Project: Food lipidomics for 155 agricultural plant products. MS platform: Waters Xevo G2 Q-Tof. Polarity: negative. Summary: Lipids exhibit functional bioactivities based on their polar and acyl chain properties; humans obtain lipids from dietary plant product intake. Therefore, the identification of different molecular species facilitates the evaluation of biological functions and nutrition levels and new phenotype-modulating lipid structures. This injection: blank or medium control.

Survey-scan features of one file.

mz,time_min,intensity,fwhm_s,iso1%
162.841,4.44,2.9e2,4,-
245.892,4.44,8.2e1,2,-
216.883,4.44,1.6e2,2,-
107.023,4.44,1.2e2,1,-
299.861,4.44,7.7e1,2,-
221.840,4.45,3.7e2,1,-
181.935,4.45,8.1e1,2,-
146.967,4.46,3.6e2,8,-
182.830,4.47,3.1e2,1,-
109.043,4.47,2.9e2,2,-
255.822,4.47,1.5e2,2,-
322.714,4.47,3.8e2,4,-
111.011,4.47,1.2e2,2,-
143.869,4.48,1.7e2,1,-
164.839,4.48,2.2e2,3,-
123.059,4.48,1.5e2,2,-
299.201,4.49,3.3e2,2,-
100.932,4.49,2.8e2,2,-
187.860,4.49,1.8e2,2,-
146.878,4.50,1.8e2,2,-
111.008,4.50,1.8e2,1,-
695.468,4.50,1.6e2,2,-
130.040,4.50,1.2e2,1,-
107.027,4.51,3.1e2,2,-
142.880,4.51,2.6e2,2,-
158.970,4.51,1.6e2,3,-
160.840,4.51,1.6e2,2,-
320.722,4.52,3.8e2,2,-
121.039,4.52,1.6e2,1,-
157.049,4.52,7.3e1,2,-
143.866,4.53,9.5e1,4,-
286.756,4.53,7.5e1,3,-
214.880,4.53,7.2e1,2,-
106.039,4.53,1.5e2,2,-
671.467,4.53,1.4e2,2,-
100.935,4.54,3.1e2,3,-
320.719,4.54,3.8e2,2,-
137.011,4.54,2.0e2,4,-
261.893,4.56,1.6e2,3,-
136.051,4.56,1.4e2,3,-
158.975,4.57,2.1e2,3,-
121.030,4.58,1.1e2,2,-
257.814,4.58,1.7e2,2,-
121.043,4.58,1.7e2,3,-
189.856,4.58,2.5e2,5,-
261.888,4.58,1.6e2,2,-
160.840,4.59,2.5e2,2,-
107.024,4.59,2.0e2,6,-
223.839,4.59,2.4e2,2,-
182.835,4.59,1.3e2,2,-
142.040,4.59,1.1e2,3,-
195.812,4.60,3.2e2,2,-
162.840,4.60,2.5e2,3,-
145.049,4.60,7.8e1,2,-
142.880,4.61,3.2e2,1,-
121.037,4.61,3.1e2,2,-
297.871,4.61,1.5e2,2,-
245.897,4.61,1.9e2,2,-
255.825,4.62,4.0e2,2,-
126.056,4.62,1.5e2,1,-
122.037,4.62,1.1e2,1,-
199.802,4.62,3.1e2,3,-
216.879,4.63,1.5e2,2,-
138.018,4.63,1.2e2,3,-
216.903,4.63,1.3e2,2,-
106.040,4.63,1.2e2,3,-
146.877,4.64,1.2e2,2,-
187.944,4.64,8.7e1,2,-
191.023,4.65,1.9e2,1,-
142.878,4.65,1.4e2,2,-
162.895,4.65,9.5e1,4,-
318.718,4.65,2.1e2,2,-
199.806,4.66,2.6e2,1,-
106.038,4.66,5.4e1,2,-
116.024,4.66,5.3e1,2,-
123.058,4.67,1.3e2,2,-
572.507,4.68,3.2e2,3,-
181.931,4.68,1.9e2,4,-
164.836,4.68,1.3e2,2,-
160.837,4.68,1.1e2,2,-
243.897,4.69,4.0e2,4,-
100.935,4.69,2.3e2,2,-
107.023,4.69,2.1e2,2,-
261.895,4.69,1.4e2,2,-
160.846,4.69,1.1e2,2,-
299.862,4.69,1.5e2,2,-
695.484,4.69,1.2e2,2,-
574.492,4.70,2.0e2,2,-
146.966,4.70,1.9e2,4,-
600.526,4.71,3.9e2,4,-
100.931,4.71,1.8e2,2,-
583.528,4.71,1.8e2,2,-
221.846,4.72,2.7e2,3,-
121.040,4.72,1.4e2,2,-
318.721,4.72,1.3e2,2,-
106.039,4.72,1.2e2,2,-
199.804,4.72,3.0e2,3,-
223.844,4.72,1.4e2,2,-
121.036,4.73,3.4e2,2,-
160.841,4.73,3.1e2,2,-
162.841,4.73,2.3e2,3,-
299.198,4.73,2.0e2,3,-
243.898,4.73,3.6e2,4,-
218.878,4.73,7.8e1,2,-
187.862,4.74,1.5e2,3,-
189.856,4.74,2.4e2,2,-
136.052,4.75,1.3e2,2,-
199.807,4.76,2.8e2,2,-
146.965,4.76,2.1e2,2,-
123.057,4.76,1.7e2,3,-
167.879,4.76,9.6e1,2,-
137.039,4.76,1.9e2,2,-
181.939,4.77,1.5e2,2,-
146.881,4.78,1.5e2,2,-
428.629,4.78,1.5e2,2,-
257.817,4.78,2.5e2,3,-
245.895,4.78,1.8e2,5,-
146.967,4.79,2.3e2,3,-
216.876,4.79,2.1e2,2,-
195.808,4.79,2.9e2,2,-
259.823,4.79,2.0e2,1,-
187.859,4.79,1.5e2,1,-
199.805,4.80,3.8e2,2,-
299.867,4.80,2.1e2,2,-
162.838,4.80,3.5e2,2,-
243.902,4.80,3.1e2,2,-
144.879,4.80,3.0e2,2,-
320.718,4.80,2.3e2,2,-
106.039,4.80,2.0e2,2,-
191.858,4.81,2.2e2,1,-
322.711,4.81,3.2e2,2,-
320.722,4.81,3.1e2,3,-
169.876,4.81,6.6e1,1,-
318.720,4.82,2.0e2,4,-
158.975,4.82,3.6e2,3,-
189.857,4.83,3.7e2,1,-
221.838,4.83,3.6e2,4,-
100.933,4.83,3.1e2,2,-
137.026,4.83,2.4e2,2,-
121.041,4.84,2.6e2,1,-
146.962,4.85,2.5e2,4,-
130.996,4.85,1.0e2,1,-
320.715,4.86,2.7e2,2,-
144.882,4.86,3.9e2,2,-
221.844,4.87,3.7e2,3,-
137.033,4.87,1.5e2,1,-
107.025,4.87,2.0e2,2,-
339.914,4.87,1.7e2,1,-
125.036,4.87,9.4e1,1,-
255.828,4.88,3.4e2,2,-
299.203,4.88,2.5e2,3,-
162.840,4.89,2.8e2,2,-
187.857,4.89,1.3e2,2,-
135.055,4.89,1.1e2,2,-
107.029,4.89,1.0e2,2,-
164.841,4.90,1.7e2,3,-
695.457,4.90,2.0e2,2,-
261.897,4.91,1.7e2,4,-
106.042,4.91,1.3e2,3,-
255.819,4.92,1.6e2,2,-
430.633,4.92,9.8e1,5,-
132.055,4.92,7.6e1,2,-
134.037,4.93,2.5e2,4,-
218.879,4.93,2.2e2,2,-
142.879,4.93,2.1e2,3,-
191.857,4.93,1.8e2,3,-
110.036,4.93,1.3e2,2,-
146.878,4.94,2.0e2,2,-
201.804,4.94,7.1e1,1,-
320.722,4.94,4.0e2,2,-
123.055,4.95,1.1e2,4,-
122.037,4.96,1.5e2,2,-
216.885,4.96,1.1e2,2,-
199.803,4.97,3.0e2,2,-
136.055,4.97,9.0e1,3,-
119.023,4.97,2.4e2,2,-
318.716,4.97,2.0e2,3,-
106.039,4.97,1.3e2,7,-
191.019,4.97,1.7e2,2,-
146.965,4.99,3.1e2,3,-
189.855,4.99,1.2e2,2,-
299.202,4.99,3.3e2,3,-
121.039,4.99,1.8e2,5,-
220.841,4.99,1.0e2,3,-
158.973,5.00,2.9e2,2,-
197.810,5.00,4.0e2,2,-
160.846,5.00,1.4e2,2,-
257.819,5.01,3.6e2,2,-
299.209,5.01,2.6e2,2,-
107.025,5.01,2.4e2,2,-
243.901,5.02,4.0e2,2,-
144.881,5.02,3.6e2,2,-
182.836,5.02,1.8e2,2,-
191.024,5.02,1.9e2,3,-
324.717,5.03,3.4e2,3,-
144.024,5.03,9.5e1,3,-
257.823,5.03,2.7e2,2,-
134.037,5.03,1.4e2,2,-
245.897,5.04,2.6e2,3,-
318.721,5.04,1.6e2,2,-
136.050,5.05,2.7e2,2,-
160.840,5.05,1.6e2,2,-
138.018,5.05,1.1e2,2,-
111.011,5.05,2.1e2,1,-
137.009,5.05,1.5e2,4,-
123.057,5.06,1.6e2,2,-
106.040,5.06,1.2e2,3,-
162.840,5.07,2.5e2,2,-
182.836,5.07,1.8e2,2,-
261.891,5.07,2.2e2,2,-
121.043,5.07,1.8e2,1,-
168.983,5.07,6.2e1,2,-
146.965,5.07,3.0e2,2,-
107.026,5.07,1.5e2,2,-
146.878,5.10,1.5e2,3,-
162.838,5.10,2.5e2,5,-
157.050,5.10,1.0e2,1,-
199.802,5.10,3.0e2,2,-
136.049,5.11,1.5e2,2,-
142.885,5.12,3.2e2,2,-
141.866,5.12,1.4e2,2,-
245.894,5.12,2.8e2,2,-
255.818,5.13,1.4e2,2,-
146.965,5.13,3.4e2,2,-
148.048,5.13,2.5e2,3,-
100.931,5.14,3.0e2,1,-
111.008,5.14,2.4e2,1,-
324.715,5.14,1.9e2,2,-
148.054,5.14,1.8e2,2,-
187.940,5.14,1.2e2,2,-
174.954,5.15,1.2e2,3,-
195.815,5.15,3.8e2,1,-
183.066,5.16,1.7e2,3,-
138.016,5.16,1.6e2,2,-
100.933,5.16,3.5e2,1,-
144.875,5.16,3.4e2,2,-
602.523,5.16,1.9e2,2,-
168.991,5.16,1.0e2,2,-
261.899,5.17,2.1e2,2,-
648.568,5.17,1.8e2,3,-
136.057,5.17,1.6e2,2,-
318.714,5.18,3.9e2,1,-
432.634,5.18,1.4e2,2,-
137.009,5.18,1.4e2,4,-
106.039,5.19,1.8e2,2,-
122.034,5.19,1.3e2,1,-
106.043,5.20,1.4e2,1,-
187.860,5.20,1.4e2,3,-
187.940,5.20,1.6e2,3,-
243.899,5.21,1.7e2,1,-
134.033,5.21,1.4e2,1,-
182.837,5.21,1.4e2,3,-
121.039,5.22,1.4e2,3,-
216.884,5.23,1.6e2,2,-
142.884,5.24,3.5e2,1,-
160.843,5.24,1.8e2,4,-
195.813,5.25,3.4e2,2,-
119.948,5.25,1.4e2,2,-
318.718,5.25,2.0e2,2,-
119.028,5.26,3.5e2,2,-
255.819,5.26,3.1e2,3,-
324.714,5.26,2.9e2,3,-
106.037,5.26,1.0e2,2,-
162.839,5.27,2.1e2,4,-
106.042,5.28,1.7e2,2,-
160.844,5.28,1.4e2,2,-
158.977,5.28,2.2e2,4,-
263.891,5.28,1.7e2,3,-
134.037,5.28,7.3e1,2,-
142.882,5.29,2.8e2,4,-
199.801,5.29,1.7e2,2,-
100.929,5.30,2.6e2,1,-
191.019,5.30,1.7e2,2,-
320.714,5.31,2.6e2,1,-
169.876,5.31,2.0e2,2,-
255.819,5.31,2.8e2,2,-
146.967,5.31,2.2e2,2,-
100.935,5.32,2.2e2,4,-
261.895,5.32,2.0e2,2,-
189.859,5.32,1.9e2,4,-
326.709,5.32,8.5e1,5,-
119.026,5.32,1.7e2,2,-
430.626,5.32,1.4e2,1,-
124.052,5.32,1.4e2,2,-
257.822,5.33,2.2e2,1,-
158.974,5.33,2.0e2,4,-
142.886,5.33,3.2e2,2,-
199.811,5.33,1.8e2,3,-
299.208,5.35,2.4e2,2,-
160.844,5.35,1.5e2,2,-
324.716,5.36,3.6e2,2,-
144.882,5.36,2.4e2,2,-
130.039,5.36,2.0e2,2,-
189.867,5.37,4.0e2,1,-
146.967,5.37,3.2e2,1,-
134.036,5.38,1.5e2,6,-
123.056,5.38,1.8e2,1,-
121.034,5.38,1.5e2,2,-
107.024,5.38,1.4e2,2,-
162.837,5.39,1.9e2,2,-
199.806,5.39,3.3e2,2,-
144.881,5.39,2.8e2,3,-
142.885,5.40,3.6e2,2,-
130.040,5.40,1.9e2,1,-
137.036,5.40,6.5e1,2,-
257.822,5.40,2.0e2,2,-
119.025,5.40,1.3e2,3,-
158.976,5.41,2.5e2,2,-
430.629,5.43,9.4e1,2,-
142.881,5.43,3.1e2,4,-
257.820,5.43,2.6e2,3,-
146.966,5.43,3.4e2,3,-
261.894,5.44,1.9e2,4,-
187.861,5.44,1.2e2,4,-
322.720,5.45,3.6e2,3,-
318.718,5.45,3.2e2,1,-
189.859,5.45,1.9e2,1,-
299.203,5.46,3.8e2,2,-
119.023,5.46,1.9e2,1,-
106.037,5.46,3.1e2,3,-
144.884,5.48,3.1e2,2,-
162.843,5.48,2.4e2,3,-
123.058,5.48,9.3e1,3,-
189.863,5.48,1.7e2,2,-
216.881,5.48,1.6e2,5,-
158.974,5.49,2.6e2,3,-
130.044,5.49,2.3e2,2,-
182.839,5.49,1.8e2,3,-
136.054,5.50,1.2e2,1,-
120.059,5.50,1.0e2,4,-
121.043,5.51,1.8e2,2,-
142.886,5.51,2.6e2,2,-
162.838,5.51,2.2e2,2,-
116.024,5.51,8.7e1,2,-
168.994,5.51,1.4e2,2,-
134.033,5.52,9.6e1,1,-
171.948,5.53,1.3e2,2,-
195.810,5.53,3.8e2,4,-
160.839,5.53,2.3e2,2,-
259.819,5.53,1.1e2,2,-
156.057,5.53,5.9e1,1,-
216.884,5.53,2.0e2,2,-
144.883,5.54,3.5e2,2,-
134.037,5.54,2.1e2,2,-
693.442,5.54,1.1e2,2,-
130.995,5.55,1.3e2,2,-
261.893,5.55,1.3e2,2,-
189.852,5.55,2.3e2,1,-
144.057,5.56,1.0e2,2,-
197.812,5.56,3.2e2,2,-
169.875,5.56,8.7e1,2,-
144.879,5.57,1.9e2,1,-
121.038,5.57,1.6e2,1,-
106.038,5.57,2.9e2,2,-
204.933,5.57,1.2e2,2,-
286.756,5.58,1.2e2,2,-
245.890,5.58,1.2e2,2,-
191.025,5.58,1.5e2,1,-
137.008,5.58,3.2e2,1,-
187.859,5.59,1.3e2,1,-
199.806,5.60,1.7e2,1,-
144.883,5.60,4.0e2,4,-
146.881,5.60,9.2e1,2,-
123.055,5.61,2.1e2,4,-
148.054,5.61,1.4e2,3,-
134.034,5.61,2.5e2,2,-
146.969,5.61,2.2e2,3,-
142.883,5.61,2.0e2,3,-
255.824,5.62,3.0e2,4,-
286.754,5.62,2.0e2,2,-
257.822,5.63,1.8e2,2,-
671.459,5.63,1.4e2,3,-
146.962,5.64,3.1e2,3,-
318.712,5.65,1.6e2,2,-
638.592,5.65,3.8e2,2,-
107.025,5.65,2.4e2,2,-
216.880,5.65,1.5e2,1,-
322.726,5.66,2.8e2,1,-
160.843,5.67,1.8e2,3,-
157.055,5.67,1.3e2,1,-
182.838,5.67,9.8e1,5,-
142.880,5.68,2.4e2,1,-
187.860,5.68,7.7e1,2,-
162.839,5.68,2.2e2,3,-
218.876,5.69,2.0e2,1,-
189.864,5.69,1.4e2,1,-
261.890,5.70,1.4e2,3,-
324.709,5.70,2.2e2,2,-
219.849,5.70,3.5e2,3,-
158.976,5.70,3.4e2,1,-
191.022,5.70,2.6e2,1,-
216.883,5.70,1.3e2,2,-
221.849,5.71,3.6e2,3,-
257.823,5.71,3.0e2,4,-
119.948,5.71,1.0e2,3,-
148.053,5.72,1.6e2,1,-
136.053,5.72,1.2e2,3,-
671.479,5.72,8.4e1,3,-
122.037,5.72,3.1e2,3,-
286.757,5.73,1.4e2,1,-
